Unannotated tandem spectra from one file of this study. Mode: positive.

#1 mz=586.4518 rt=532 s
97.105  0.02
99.118  0.09
133.089  0.12
134.093  0.05
177.111  0.03
177.117  0.03
243.234  0.05
287.259  0.04
397.247  0.04
569.430  0.28
570.426  0.09
570.434  0.06
571.442  0.03
586.453  1.00

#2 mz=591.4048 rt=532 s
130.067  0.07
227.206  0.05
282.090  0.06
393.157  0.08
426.181  0.04
467.228  0.06
469.215  0.05
482.215  0.07
549.090  0.07
576.026  0.06
589.461  0.12
591.412  1.00

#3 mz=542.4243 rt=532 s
133.087  0.10
133.089  0.18
177.115  0.07
371.231  0.06
525.397  0.18
525.401  0.49
525.404  0.58
525.408  0.14
526.401  0.11
526.404  0.08
526.408  0.16
526.412  0.06
542.427  0.54
542.430  1.00

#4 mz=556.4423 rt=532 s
111.119  0.18
133.089  0.22
146.110  0.19
339.158  0.18
409.268  0.24
482.219  0.19
539.405  0.23
539.417  0.50
540.430  0.18
556.435  0.17
556.439  0.45
556.443  1.00
556.446  0.40
556.450  0.69

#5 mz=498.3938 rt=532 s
107.071  0.15
133.087  0.16
163.080  0.21
177.113  0.23
327.199  0.20
400.261  0.21
481.372  0.74
481.376  0.30
481.379  1.00
481.383  0.19
481.386  0.18
482.375  0.56
498.395  0.19
498.398  0.26

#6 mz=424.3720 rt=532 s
96.984  0.27
109.103  0.25
133.087  0.28
169.197  0.27
200.169  0.28
219.116  0.39
293.214  0.28
380.283  0.26
383.160  0.22
407.336  1.00
407.339  0.79
408.341  0.27
408.715  0.09
424.366  0.25

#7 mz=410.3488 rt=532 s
105.069  0.15
105.070  0.25
133.082  0.17
133.087  0.28
174.095  0.17
239.147  0.33
239.150  0.74
239.152  1.00
240.150  0.20
393.320  0.24
393.323  0.45
393.326  0.36
394.324  0.17
394.330  0.21

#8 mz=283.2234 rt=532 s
95.098  0.14
97.102  0.07
143.087  0.05
164.026  0.02
211.139  0.09
226.121  0.08
243.138  0.12
283.221  0.13
283.224  0.39
283.227  1.00

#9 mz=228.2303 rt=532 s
97.104  0.07
102.092  0.09
102.093  0.10
144.138  0.06
228.232  0.14
228.234  1.00

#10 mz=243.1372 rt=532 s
106.072  0.48
107.087  0.63
107.093  0.26
115.057  0.61
135.080  0.40
135.082  0.51
135.083  0.57
164.064  0.24
165.070  1.00
165.072  0.93
165.074  0.26
166.070  0.28
228.098  0.26
240.102  0.29

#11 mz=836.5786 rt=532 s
102.069  0.47
110.037  1.00
127.077  0.43
133.089  0.45
133.091  0.50
177.117  0.40
227.206  0.65
424.776  0.53
470.105  0.40
697.398  0.49
834.578  0.53
834.583  0.86
834.588  0.62
834.592  0.54

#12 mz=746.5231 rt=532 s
117.089  0.01
117.093  0.02
133.089  0.16
134.092  0.01
177.117  0.04
178.121  0.01
227.204  0.26
228.210  0.02
359.281  0.01
729.496  0.04
729.505  0.03
729.513  0.03
730.508  0.02
746.526  1.00

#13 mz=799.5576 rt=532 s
101.060  0.21
101.098  0.26
109.100  0.17
110.037  0.14
129.092  0.11
131.077  0.13
131.107  0.12
133.089  0.39
145.123  0.11
145.126  0.13
146.128  0.15
619.397  0.12
799.555  0.35
799.559  1.00

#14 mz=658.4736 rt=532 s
97.102  0.01
133.087  0.05
177.115  0.01
178.117  0.01
227.204  0.20
228.208  0.02
265.168  0.01
491.353  0.01
597.426  0.01
641.449  0.09
641.477  0.01
642.458  0.04
647.314  0.01
658.474  1.00

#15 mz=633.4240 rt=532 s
101.061  0.31
101.098  1.00
103.076  0.63
133.087  0.92
133.089  0.66
138.097  0.28
145.124  0.56
177.119  0.28
271.701  0.25
272.204  0.23
310.212  0.23
626.437  0.26
631.768  0.31
631.784  0.39

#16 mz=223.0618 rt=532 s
109.101  0.56
118.999  0.39
129.020  0.32
133.012  0.73
150.954  0.29
162.099  0.41
162.971  0.29
164.971  0.39
191.005  0.29
191.007  0.33
207.035  1.00
207.037  0.35
208.039  0.50
209.034  0.38

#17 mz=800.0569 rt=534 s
99.082  0.23
101.095  0.45
101.096  0.73
103.078  0.24
131.109  0.25
133.087  1.00
133.089  0.24
145.124  0.23
330.216  0.26
399.177  0.23
721.248  0.30
800.055  0.72
800.060  0.84
800.064  0.70

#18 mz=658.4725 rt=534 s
117.091  0.01
131.073  0.01
133.089  0.08
177.117  0.01
183.174  0.01
221.142  0.01
227.204  0.28
228.208  0.04
229.204  0.01
641.445  0.07
641.453  0.07
642.454  0.06
658.474  1.00

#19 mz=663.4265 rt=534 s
165.094  0.02
227.204  0.03
228.205  0.04
524.054  0.03
644.450  0.02
645.462  0.02
661.117  0.02
661.474  0.02
661.487  0.06
661.503  0.02
661.535  0.02
663.427  1.00
663.431  0.41
663.435  0.67

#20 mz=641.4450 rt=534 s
95.087  0.06
115.074  0.10
127.110  0.07
177.115  0.06
227.201  0.42
227.204  1.00
227.206  0.13
228.208  0.10
404.324  0.07
597.441  0.06
641.441  0.17
641.445  0.09
641.449  0.17
641.453  0.27

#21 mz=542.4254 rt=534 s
97.101  0.05
99.120  0.05
113.136  0.05
133.089  0.06
177.115  0.08
221.140  0.07
227.206  0.05
243.231  0.08
371.228  0.08
420.332  0.05
525.393  0.24
525.404  0.73
526.408  0.23
542.430  1.00

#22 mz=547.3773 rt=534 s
473.194  1.00

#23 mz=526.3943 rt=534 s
95.087  0.02
133.089  0.04
227.204  1.00
228.208  0.08
509.370  0.54
510.376  0.11
511.376  0.02
526.397  0.72

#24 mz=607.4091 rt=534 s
101.061  1.00
101.096  0.54
101.098  0.34
103.075  0.48
133.087  0.67
175.116  0.42
190.156  0.29
221.142  0.59
315.231  0.35
333.740  0.31
336.230  0.36
428.285  0.40
531.034  0.31
548.683  0.32

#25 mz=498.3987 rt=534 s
133.087  0.11
177.115  0.09
199.209  0.09
221.137  0.07
239.150  0.07
243.236  0.21
287.262  0.08
327.205  0.09
328.200  0.05
331.282  0.06
481.376  1.00
482.382  0.35
498.398  0.48
498.405  0.46

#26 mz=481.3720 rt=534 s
133.087  0.09
177.115  0.04
227.201  0.33
227.204  1.00
227.206  0.24
228.203  0.03
228.208  0.12
228.210  0.03
283.179  0.03
359.281  0.06
465.337  0.07
465.344  0.57
465.355  0.10
466.354  0.05

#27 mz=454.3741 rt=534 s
97.104  0.04
133.087  0.13
177.115  0.08
199.207  0.06
243.231  0.09
243.239  0.07
265.168  0.04
283.176  0.12
283.189  0.04
284.182  0.06
394.327  0.04
437.348  1.00
438.354  0.30
454.375  0.13

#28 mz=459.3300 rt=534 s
133.091  0.02
149.063  0.04
187.113  0.05
233.070  0.04
365.151  0.03
367.447  0.01
379.297  0.04
459.323  0.13
459.327  0.23
459.330  1.00
459.334  0.33

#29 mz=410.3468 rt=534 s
133.087  0.23
133.089  0.42
151.100  0.10
177.119  0.11
199.207  0.14
221.140  0.10
239.150  0.16
239.152  0.10
287.259  0.12
393.317  0.18
393.323  1.00
393.326  0.96
394.327  0.30
394.330  0.16

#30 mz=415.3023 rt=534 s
253.182  0.05
268.120  0.04
333.140  0.07
413.370  0.01
415.306  1.00

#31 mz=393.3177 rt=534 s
95.087  0.11
99.118  0.14
109.105  0.12
113.062  0.10
133.089  0.20
227.197  0.28
227.199  0.30
227.201  1.00
227.204  0.70
227.206  0.15
227.209  0.24
239.152  0.15
377.284  0.10
377.293  0.27

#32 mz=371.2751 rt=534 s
371.134  0.01
371.277  1.00
371.280  0.92
371.283  0.61
371.286  0.25

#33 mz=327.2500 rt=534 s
159.117  0.14
185.029  0.05
327.248  0.75
327.251  0.25
327.253  1.00

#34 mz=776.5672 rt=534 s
99.117  0.41
103.076  0.35
127.114  0.47
133.087  0.76
133.089  0.76
155.102  0.43
226.155  0.46
323.175  0.42
342.232  0.50
347.211  0.56
347.237  0.57
533.852  0.52
776.567  0.82
776.576  1.00

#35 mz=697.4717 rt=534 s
101.060  0.23
101.061  0.37
101.098  0.40
103.076  0.25
109.078  0.26
124.080  0.25
129.094  0.25
131.071  0.24
133.087  1.00
133.089  0.88
138.097  0.32
145.124  0.41
191.129  0.31
695.484  0.31

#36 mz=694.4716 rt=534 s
101.098  0.50
103.078  0.89
109.075  0.42
131.071  0.35
131.107  0.37
133.087  1.00
145.113  0.38
147.105  0.57
189.151  0.58
339.719  0.36
375.941  0.46
389.269  0.48
396.873  0.38
488.597  0.37

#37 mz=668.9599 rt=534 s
102.068  1.00
102.069  0.48
102.071  0.49
103.075  0.63
103.078  0.32
129.094  0.55
133.087  0.71
133.089  0.60
133.091  0.50
133.092  0.45
191.132  0.35
400.036  0.34
434.047  0.36
509.341  0.53

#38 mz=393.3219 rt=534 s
95.090  0.35
109.101  0.33
151.004  0.05
227.201  1.00
227.204  0.15
227.206  0.50
227.216  0.17
228.208  0.33
351.189  0.29
378.292  0.31

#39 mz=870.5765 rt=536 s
101.061  0.65
131.073  0.43
131.089  0.44
133.085  0.50
133.087  1.00
133.091  0.35
145.124  0.29
153.103  0.43
161.119  0.39
167.109  0.43
177.117  0.37
191.132  0.35
242.175  0.38
440.295  0.39

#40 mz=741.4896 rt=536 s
101.096  1.00
101.098  0.61
102.066  0.36
103.076  0.55
131.109  0.44
133.087  0.54
145.123  0.35
177.115  0.54
264.184  0.38
399.004  0.44
739.170  0.51
739.174  0.55
739.505  0.48
739.845  0.55

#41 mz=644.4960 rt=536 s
99.118  0.35
133.087  0.32
257.246  0.12
278.692  0.38
576.382  0.24
581.093  0.19
627.462  0.09
627.474  0.17
628.432  0.10
628.468  0.23
644.490  0.24
644.495  1.00
644.499  0.52
644.503  0.41

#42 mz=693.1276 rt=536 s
101.058  0.68
101.098  0.81
123.089  0.52
131.109  1.00
133.089  0.57
145.123  0.58
264.703  0.51
376.741  0.54
394.766  0.49
411.258  0.59
413.264  0.51
447.543  0.71
479.948  0.58
569.317  0.54

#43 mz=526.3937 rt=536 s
95.087  0.03
133.089  0.04
227.204  1.00
228.205  0.08
509.373  0.30
510.379  0.07
511.376  0.03
526.401  0.31

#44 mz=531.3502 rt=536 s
227.204  0.02
227.206  0.01
406.319  0.01
531.350  0.63
531.354  1.00

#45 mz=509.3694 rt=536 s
103.041  0.06
227.199  0.21
227.201  0.65
227.204  1.00
227.206  0.28
228.203  0.10
228.205  0.13
228.208  0.11
271.227  0.05
272.240  0.06
465.341  0.06
493.377  0.04
494.381  0.05
509.370  0.09

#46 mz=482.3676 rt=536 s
227.201  0.70
227.204  1.00
228.203  0.05
228.205  0.08
228.208  0.09
228.210  0.06
465.337  0.05
465.341  0.12
465.344  0.25
465.348  0.12
466.350  0.08
482.368  0.07
482.371  0.21
482.375  0.04

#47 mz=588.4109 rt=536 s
101.098  0.81
103.075  0.52
103.076  0.54
129.094  0.64
133.087  0.53
133.089  1.00
147.103  0.70
208.142  0.57
282.196  0.55
286.202  0.63
347.918  0.63
354.234  0.52
387.257  0.53
459.652  0.72

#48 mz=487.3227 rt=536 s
227.201  0.01
228.210  0.01
323.011  0.01
359.215  0.01
424.184  0.01
444.746  0.01
487.326  1.00
487.330  0.74

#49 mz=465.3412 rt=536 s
95.085  0.06
95.088  0.06
227.201  0.48
227.204  1.00
227.206  0.23
228.203  0.07
228.205  0.10
228.208  0.07
228.210  0.07
365.142  0.05
413.090  0.05
424.187  0.07
449.346  0.04
465.344  0.06

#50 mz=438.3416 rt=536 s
95.087  0.06
95.088  0.08
99.118  0.03
133.087  0.03
227.201  0.72
227.204  1.00
228.203  0.04
228.208  0.15
229.211  0.04
421.315  0.23
421.321  0.04
422.324  0.04
438.340  0.04
438.344  0.05

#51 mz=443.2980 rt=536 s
163.062  0.01
228.208  0.01
443.297  0.16
443.301  1.00

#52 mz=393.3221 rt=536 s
95.088  0.07
109.103  0.09
133.091  0.07
183.178  0.03
227.199  0.26
227.201  0.35
227.204  1.00
227.206  0.34
228.208  0.10
228.215  0.07
249.097  0.10
377.293  0.10
377.296  0.09
377.309  0.09

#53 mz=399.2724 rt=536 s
119.088  0.03
219.215  0.05
381.226  0.02
399.272  1.00
399.275  0.67
399.278  0.43

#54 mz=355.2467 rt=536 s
355.242  0.35
355.245  0.63
355.248  1.00
355.251  0.63
355.287  0.05
355.311  0.15

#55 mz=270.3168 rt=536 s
186.220  0.03
186.226  0.03
270.317  0.24
270.319  1.00

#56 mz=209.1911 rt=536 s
95.087  0.10
97.065  0.06
97.066  0.19
97.070  0.11
105.067  0.11
109.065  0.08
111.079  0.11
111.081  0.41
111.083  0.68
111.084  0.14
112.086  0.20
121.106  0.14
209.192  1.00
209.194  0.48

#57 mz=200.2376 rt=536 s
116.147  0.04
200.239  1.00

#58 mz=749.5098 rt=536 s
101.060  0.42
102.069  0.33
103.076  1.00
109.076  0.98
131.089  0.38
131.091  0.45
133.087  0.40
133.089  0.89
133.091  0.33
138.099  0.34
177.115  0.40
326.228  0.31
375.435  0.37
411.287  0.32

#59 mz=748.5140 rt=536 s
101.098  0.43
102.066  0.25
109.076  0.34
129.092  0.23
133.087  1.00
133.089  0.53
140.097  0.23
145.126  0.36
147.103  0.39
278.710  0.44
322.735  0.27
329.745  0.27
385.937  0.27
748.514  0.23

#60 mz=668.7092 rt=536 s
101.060  0.26
101.061  0.27
102.068  0.23
103.076  0.22
103.079  0.16
129.094  0.23
131.071  0.15
133.087  0.57
133.089  1.00
173.121  0.24
177.113  0.23
191.129  0.19
205.143  0.21
448.898  0.19

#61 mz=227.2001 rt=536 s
95.085  0.11
109.103  0.08
136.121  0.07
227.201  1.00
227.204  0.94

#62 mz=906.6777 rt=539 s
99.081  0.07
99.085  0.09
101.096  0.11
102.069  0.11
117.093  0.84
118.094  0.12
175.137  0.16
291.205  0.10
302.281  0.05
434.290  0.09
606.074  0.09
889.652  0.07
906.673  1.00
906.682  0.92

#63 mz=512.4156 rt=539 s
177.117  0.19
257.249  0.18
287.259  0.22
288.155  0.17
328.229  0.25
389.157  0.18
495.376  0.16
495.386  0.20
495.390  0.41
495.393  0.33
495.397  0.61
496.389  0.21
496.393  0.39
512.420  1.00

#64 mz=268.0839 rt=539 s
108.001  0.14
122.007  0.32
136.025  0.14
165.977  0.19
165.979  0.36
165.981  0.45
167.996  0.20
194.006  0.14
194.009  0.50
194.011  1.00
194.013  0.52
194.015  0.35
195.011  0.25
268.084  0.32

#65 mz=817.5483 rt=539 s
101.058  0.40
101.096  0.84
101.101  0.39
103.076  1.00
115.077  0.58
124.084  0.68
129.094  0.47
133.085  0.50
133.087  0.98
133.089  0.95
133.091  0.86
147.103  0.43
507.841  0.46
817.551  0.45

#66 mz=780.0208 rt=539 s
101.060  0.23
101.096  0.43
102.069  0.31
103.078  0.22
115.077  0.24
117.093  0.39
124.082  0.26
133.087  1.00
145.124  0.42
777.545  0.38
778.043  0.43
778.052  0.55
780.015  0.24
780.024  0.29

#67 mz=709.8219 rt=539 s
101.096  0.66
101.098  0.88
103.076  0.66
109.078  0.34
133.085  0.26
133.087  1.00
133.089  0.70
145.123  0.36
145.126  0.36
177.113  0.29
189.151  0.53
709.822  0.57
709.827  0.89
709.831  0.45

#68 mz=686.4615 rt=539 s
99.084  0.71
101.098  0.58
102.068  0.79
103.079  0.56
129.094  0.70
133.089  0.69
371.922  0.55
391.942  0.51
482.927  0.57
680.785  1.00
684.451  0.75
684.782  0.67
686.462  0.84
686.466  0.68

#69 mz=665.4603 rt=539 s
101.061  0.60
101.063  0.35
101.096  0.38
101.098  1.00
103.076  0.59
117.093  0.55
129.092  0.36
131.109  0.40
133.087  0.81
133.091  0.55
177.115  0.40
177.117  0.37
276.194  0.36
357.262  0.34

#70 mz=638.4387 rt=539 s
101.061  0.57
102.069  0.56
124.082  0.31
133.087  0.33
133.089  1.00
138.109  0.42
177.115  0.99
325.215  0.41
333.734  0.30
351.230  0.39
409.917  0.31
423.692  0.40
473.833  0.41
498.081  0.37

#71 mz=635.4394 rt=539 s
101.098  0.41
103.076  0.80
103.078  0.59
109.075  0.42
123.091  0.52
133.085  0.44
133.087  1.00
133.089  0.37
133.091  0.41
288.176  0.37
371.929  0.38
426.442  0.38
457.540  0.44
629.047  0.41

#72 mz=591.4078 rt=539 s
101.061  0.41
101.096  0.62
102.069  0.52
133.085  0.38
133.087  1.00
133.089  0.82
134.092  0.58
145.124  0.38
177.117  0.44
189.153  0.63
221.142  0.38
310.209  0.52
361.275  0.38
363.261  0.38

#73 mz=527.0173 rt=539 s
101.098  0.42
113.132  0.41
133.089  0.83
133.091  0.47
145.123  0.47
177.115  0.49
177.117  0.48
191.129  0.54
221.142  0.58
244.186  0.42
453.284  1.00
454.934  0.58
514.017  0.62
521.012  0.42

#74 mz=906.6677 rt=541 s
103.075  0.25
105.057  0.16
117.091  0.43
117.093  0.38
127.077  0.20
131.091  0.20
147.082  0.17
177.117  0.17
703.450  0.17
906.659  0.21
906.663  0.21
906.668  0.26
906.673  0.94
906.678  1.00

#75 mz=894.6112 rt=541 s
101.096  0.48
101.098  0.43
103.076  0.45
103.078  0.31
133.087  0.47
133.089  0.44
133.091  0.36
145.121  0.25
145.124  0.52
189.153  0.26
203.167  0.30
894.603  0.29
894.618  0.60
894.622  1.00

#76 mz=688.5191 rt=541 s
97.104  0.28
99.117  0.49
102.068  0.52
133.089  0.66
135.102  0.53
227.201  0.30
309.202  0.39
420.426  0.06
601.446  0.33
645.084  0.26
688.517  1.00
688.521  0.49
688.525  0.45
688.529  0.16

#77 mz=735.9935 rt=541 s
101.096  0.35
102.066  0.12
103.076  0.22
133.087  0.49
133.091  0.34
145.126  0.42
147.105  0.15
221.140  0.15
725.503  0.16
726.013  0.13
734.019  1.00
734.028  0.50
735.986  0.15
735.994  0.47

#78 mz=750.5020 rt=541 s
101.061  0.29
101.063  0.23
102.069  0.31
103.076  1.00
109.076  0.32
124.080  0.28
129.092  0.19
133.087  0.46
133.089  0.78
133.091  0.19
143.108  0.19
177.119  0.22
337.736  0.18
748.842  0.18

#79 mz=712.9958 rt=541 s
101.096  0.62
101.098  1.00
101.099  0.28
103.076  0.36
103.078  0.40
133.085  0.28
133.087  0.78
133.089  0.42
189.151  0.31
273.208  0.28
332.218  0.27
711.145  0.29
711.478  0.32
713.000  0.48

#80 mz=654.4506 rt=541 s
99.084  0.34
101.058  0.35
101.063  0.33
102.065  0.31
103.076  0.47
103.078  0.47
109.076  0.42
133.089  1.00
145.121  0.46
189.151  0.50
219.161  0.27
293.201  0.28
376.250  0.29
450.657  0.28

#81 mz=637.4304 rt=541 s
101.063  0.54
101.098  0.32
102.069  0.55
103.075  0.28
109.076  0.29
131.091  0.29
133.085  0.48
133.087  1.00
133.089  0.66
133.091  0.31
288.200  0.40
303.890  0.29
323.238  0.31
338.907  0.33

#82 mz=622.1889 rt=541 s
102.069  0.30
103.078  0.19
133.085  0.21
133.087  1.00
133.089  0.38
147.105  0.31
173.119  0.22
221.137  0.20
320.754  0.21
372.743  0.21
434.310  0.20
605.160  0.25
605.168  0.63
605.176  0.27

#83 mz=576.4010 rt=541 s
101.095  0.61
131.107  0.29
133.085  0.79
133.087  0.40
133.089  0.47
145.124  0.39
169.082  0.29
173.102  0.31
177.115  1.00
284.854  0.35
296.683  0.38
507.339  0.33
517.325  0.32
571.616  0.35

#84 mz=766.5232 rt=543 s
131.073  0.11
131.107  0.10
133.087  0.23
133.089  0.29
145.105  0.10
165.092  0.11
173.098  0.12
194.143  0.10
410.192  0.11
719.806  0.09
766.520  0.14
766.524  0.33
766.529  0.45
766.533  1.00

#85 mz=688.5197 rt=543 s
133.085  0.46
147.103  0.31
149.024  0.49
417.273  0.73
543.244  0.31
573.325  0.13
579.273  0.30
615.361  0.55
622.327  0.34
688.513  0.56
688.517  0.67
688.521  1.00
688.529  0.54

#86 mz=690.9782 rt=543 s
101.060  0.30
101.096  0.54
101.098  0.62
102.069  0.28
117.089  0.38
133.087  1.00
133.089  0.83
145.123  0.28
145.124  0.48
145.126  0.51
300.722  0.26
503.842  0.26
681.969  0.28
690.986  0.70

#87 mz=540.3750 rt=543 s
103.076  0.50
133.087  1.00
177.113  0.55
189.153  0.33
198.138  0.33
243.123  0.35
243.157  0.68
276.157  0.34
279.207  0.45
345.749  0.46
467.963  0.41
515.332  0.33
534.038  0.54
536.027  0.63

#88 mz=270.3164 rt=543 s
184.209  0.07
186.224  0.24
270.317  0.74
270.319  1.00

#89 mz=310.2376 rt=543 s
106.951  0.08
106.972  0.07
107.049  0.26
107.051  1.00
107.053  0.21
108.054  0.06
121.104  0.07
149.061  0.43
149.067  0.31
181.088  0.13
181.091  0.23
182.091  0.20
185.119  0.22
293.250  0.15

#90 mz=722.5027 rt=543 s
109.080  0.16
133.085  0.18
133.087  0.39
133.091  0.18
229.171  0.22
247.205  0.18
278.853  0.22
446.470  0.29
615.388  0.16
705.463  0.24
722.501  0.45
722.505  1.00
722.509  0.17
722.513  0.68

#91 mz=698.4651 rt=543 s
101.061  0.49
101.096  0.38
101.098  0.65
101.099  0.36
102.068  0.59
103.075  0.32
103.076  0.54
124.084  0.37
133.085  0.39
133.087  0.86
133.089  0.79
145.124  0.32
696.806  1.00
698.459  0.32

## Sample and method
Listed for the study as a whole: Penicillium atramentosum, Vibrio cholerae O1 biovar El Tor
MS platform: timsTOF fleX
Preparation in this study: LC-TIMS-MS/MS and MALDI-TIMS-qTOF imaging on a timsTOF fleX; samples at 1 mg/mL in methanol.
Sample: method: timsTOF fleX
Project: TIMSCONVERT Raw Data LC-TIMS-MS/MS MALDI-TIMS-qTOF-DD MAALDI-TIMS-qTOF-IMS
Keywords: timsconvert, penicillium, vibrio cholerae
